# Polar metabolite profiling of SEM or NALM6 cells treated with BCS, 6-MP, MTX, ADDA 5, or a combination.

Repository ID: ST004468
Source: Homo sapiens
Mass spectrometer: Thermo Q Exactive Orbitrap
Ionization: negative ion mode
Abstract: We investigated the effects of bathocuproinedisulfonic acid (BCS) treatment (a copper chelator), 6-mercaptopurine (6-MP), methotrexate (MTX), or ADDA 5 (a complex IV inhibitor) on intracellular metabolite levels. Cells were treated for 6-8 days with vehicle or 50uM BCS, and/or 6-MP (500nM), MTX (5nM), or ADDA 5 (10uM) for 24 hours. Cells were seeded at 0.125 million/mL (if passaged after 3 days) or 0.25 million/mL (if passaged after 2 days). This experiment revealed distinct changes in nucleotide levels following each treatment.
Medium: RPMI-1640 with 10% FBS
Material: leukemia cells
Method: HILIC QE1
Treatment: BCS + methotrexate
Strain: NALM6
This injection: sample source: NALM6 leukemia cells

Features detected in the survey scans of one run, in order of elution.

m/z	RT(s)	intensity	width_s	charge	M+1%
382.064	388	2.7e6	5	-	-
586.994	388	2.5e6	4	-	-
308.982	388	2.1e6	3	-	-
167.005	388	2.0e6	40	-	-
229.977	388	2.0e6	5	-	-
275.980	388	2.0e6	3	-	-
257.031	388	1.9e6	5	-	-
273.977	388	1.7e6	3	-	-
274.001	388	1.6e6	4	-	-
364.053	388	1.6e6	6	-	-
110.025	388	1.5e6	55	-	-
303.975	388	1.5e6	3	-	-
366.971	388	1.5e6	16	-	-
151.997	388	1.4e6	6	-	-
262.057	388	1.3e6	6	-	-
306.036	388	1.2e6	5	-	-
232.974	388	1.2e6	3	-	-
154.981	388	1.1e6	26	-	-
196.979	388	1.1e6	8	-	-
228.013	388	1.1e6	5	-	-
126.020	388	1.1e6	53	-	-
625.950	388	1.0e6	4	1	48
410.961	388	1.0e6	5	-	-
320.044	388	9.6e5	6	-	-
205.987	388	9.5e5	6	-	-
549.988	388	8.9e5	4	1	34
323.043	388	8.7e5	6	-	-
380.987	388	8.7e5	3	-	-
183.041	388	8.6e5	10	-	-
233.982	388	8.2e5	4	-	-
336.021	388	7.8e5	4	-	-
200.998	388	7.0e5	55	-	-
183.013	388	6.8e5	63	-	-
261.981	388	6.6e5	3	-	-
641.945	388	6.4e5	10	1	54
304.049	388	6.0e5	5	-	-
152.059	388	5.8e5	8	-	-
263.023	388	5.6e5	3	-	-
242.177	388	5.6e5	6	-	-
229.036	388	5.4e5	6	-	-
134.048	388	5.3e5	53	-	-
157.124	388	5.3e5	26	-	-
131.035	388	5.2e5	13	-	-
404.065	388	5.1e5	5	-	-
95.980	388	5.1e5	8	-	-
247.094	388	5.0e5	6	-	-
163.077	388	4.9e5	31	-	-
290.100	388	4.7e5	5	-	-
108.022	388	4.6e5	14	-	-
242.982	388	4.6e5	4	-	-
177.031	388	4.5e5	22	-	-
406.993	388	4.0e5	12	-	-
294.994	388	3.8e5	5	-	-
422.005	388	3.6e5	8	-	-
199.036	388	3.6e5	5	-	-
365.976	388	3.5e5	5	-	-
166.051	388	3.5e5	11	-	-
132.030	388	3.4e5	11	-	-
96.960	388	3.4e5	5	-	-
328.051	388	3.3e5	4	-	-
184.979	388	3.3e5	13	-	-
460.961	388	3.3e5	5	-	-
319.048	388	3.3e5	6	-	-
308.991	388	3.3e5	5	-	-
342.045	388	3.2e5	5	-	-
261.967	389	9.6e5	5	-	-
277.962	389	4.2e5	10	-	-
88.004	393	4.2e6	14	-	-
259.978	394	5.4e6	3	-	-
275.014	394	4.0e6	3	1	9
403.061	394	3.9e6	7	-	-
229.987	394	3.7e6	3	1	12
320.063	394	3.5e6	8	-	-
330.047	394	3.1e6	3	1	15
138.002	394	2.7e6	16	-	-
228.013	394	2.6e6	3	-	-
269.040	394	2.3e6	3	-	-
362.994	394	2.2e6	3	1	17
332.063	394	2.2e6	3	1	18
276.988	394	2.0e6	3	-	-
327.048	394	1.9e6	13	-	-
426.938	394	1.7e6	3	1	15
390.050	394	1.7e6	8	-	-
409.044	394	1.6e6	4	-	-
790.939	394	1.5e6	6	1	33
382.966	394	1.5e6	6	-	-
274.001	394	1.4e6	3	-	-
275.980	394	1.4e6	3	-	-
397.964	394	1.3e6	3	1	14
273.977	394	1.2e6	3	-	-
406.044	394	1.2e6	6	-	-
249.043	394	1.2e6	4	-	-
303.975	394	1.1e6	3	-	-
123.057	394	1.1e6	13	-	-
260.993	394	1.0e6	3	-	-
73.017	394	9.5e5	10	-	-
261.967	394	8.7e5	4	-	-
277.944	394	8.2e5	3	-	-
232.974	394	7.9e5	3	-	-
437.075	394	7.6e5	11	-	-
290.100	394	7.4e5	5	-	-
319.079	394	6.8e5	4	-	-
222.062	394	6.7e5	4	-	-
233.982	394	6.7e5	3	-	-
336.021	394	6.6e5	3	-	-
394.945	394	5.9e5	3	-	-
245.981	394	5.7e5	4	-	-
261.982	394	5.5e5	3	-	-
389.054	394	5.4e5	4	-	-
350.073	394	5.4e5	3	-	-
291.009	394	5.3e5	4	-	-
416.948	394	4.9e5	5	-	-
300.036	394	4.8e5	4	-	-
449.075	394	4.8e5	3	-	-
76.988	394	4.7e5	8	-	-
245.078	394	4.7e5	3	-	-
304.068	394	4.6e5	3	-	-
492.084	394	4.5e5	3	-	-
242.982	394	4.4e5	4	-	-
256.047	394	4.3e5	3	-	-
394.987	394	4.3e5	5	-	-
377.074	394	4.1e5	11	-	-
511.076	394	4.0e5	6	-	-
182.046	394	3.9e5	14	-	-
408.059	394	3.8e5	3	-	-
243.063	394	3.8e5	15	-	-
200.057	394	3.7e5	13	-	-
199.010	394	3.7e5	11	-	-
164.039	394	3.6e5	13	-	-
419.036	394	3.6e5	6	-	-
421.045	394	3.5e5	6	-	-
227.005	394	3.5e5	5	-	-
408.048	394	3.5e5	13	-	-
233.972	394	3.5e5	6	-	-
395.001	394	3.5e5	3	-	-
362.085	394	3.4e5	4	-	-
149.036	394	3.3e5	11	-	-
272.041	394	3.3e5	3	-	-
120.999	394	3.2e5	13	-	-
151.997	398	9.6e5	10	-	-
346.079	398	9.4e5	7	-	-
455.041	398	9.1e5	7	-	-
402.992	398	7.5e5	10	-	-
403.556	398	5.0e5	11	-	-
350.054	398	4.4e5	13	-	-
321.066	398	4.2e5	8	-	-
192.030	398	4.1e5	14	-	-
160.992	398	4.1e5	13	-	-
334.059	398	3.4e5	12	-	-
269.040	400	8.3e5	3	-	-
332.063	400	7.2e5	5	-	-
363.038	401	3.6e6	5	1	9
362.042	401	9.7e5	5	-	-
465.070	401	9.1e5	5	1	11
277.038	401	7.4e5	5	-	-
261.967	401	4.6e5	4	-	-
467.086	401	4.2e5	5	-	-
362.055	401	3.3e5	8	-	-
378.049	402	3.6e5	5	-	-
365.054	402	1.6e6	5	1	11
153.031	402	1.4e6	45	-	-
381.049	402	9.9e5	4	-	-
106.041	402	8.3e5	10	-	-
112.988	402	8.1e5	13	-	-
89.007	402	7.3e5	10	-	-
325.998	402	5.8e5	3	-	-
148.033	402	5.2e5	11	-	-
172.958	402	4.5e5	24	-	-
294.084	402	4.2e5	13	-	-
81.046	402	4.1e5	11	-	-
367.070	402	3.3e5	14	-	-
129.039	402	3.3e5	29	-	-
80.965	404	1.1e6	11	-	-
320.998	407	4.5e6	10	1	13
327.058	407	3.6e6	3	1	9
245.972	407	3.5e6	3	1	11
316.991	407	2.2e6	10	-	-
355.053	407	1.9e6	3	1	9
195.051	407	1.6e6	14	-	-
365.085	407	1.0e6	10	1	19
246.062	407	9.2e5	8	-	-
329.073	407	8.9e5	4	-	-
102.020	407	7.4e5	21	-	-
219.051	407	6.5e5	21	-	-
245.031	407	5.8e5	6	-	-
349.014	407	5.7e5	8	1	30
234.062	407	5.5e5	8	-	-
155.018	407	4.7e5	19	-	-
413.067	407	4.7e5	8	-	-
116.035	407	3.8e5	35	-	-
262.019	407	3.7e5	8	-	-
260.981	407	3.7e5	8	-	-
263.041	407	3.5e5	3	-	-
345.075	407	3.5e5	11	-	-
307.067	407	3.3e5	5	-	-
336.063	409	5.6e6	5	-	-
308.067	409	4.8e6	6	-	-
339.074	409	4.2e6	6	1	11
109.041	409	2.3e6	19	-	-
664.119	409	2.0e6	7	-	-
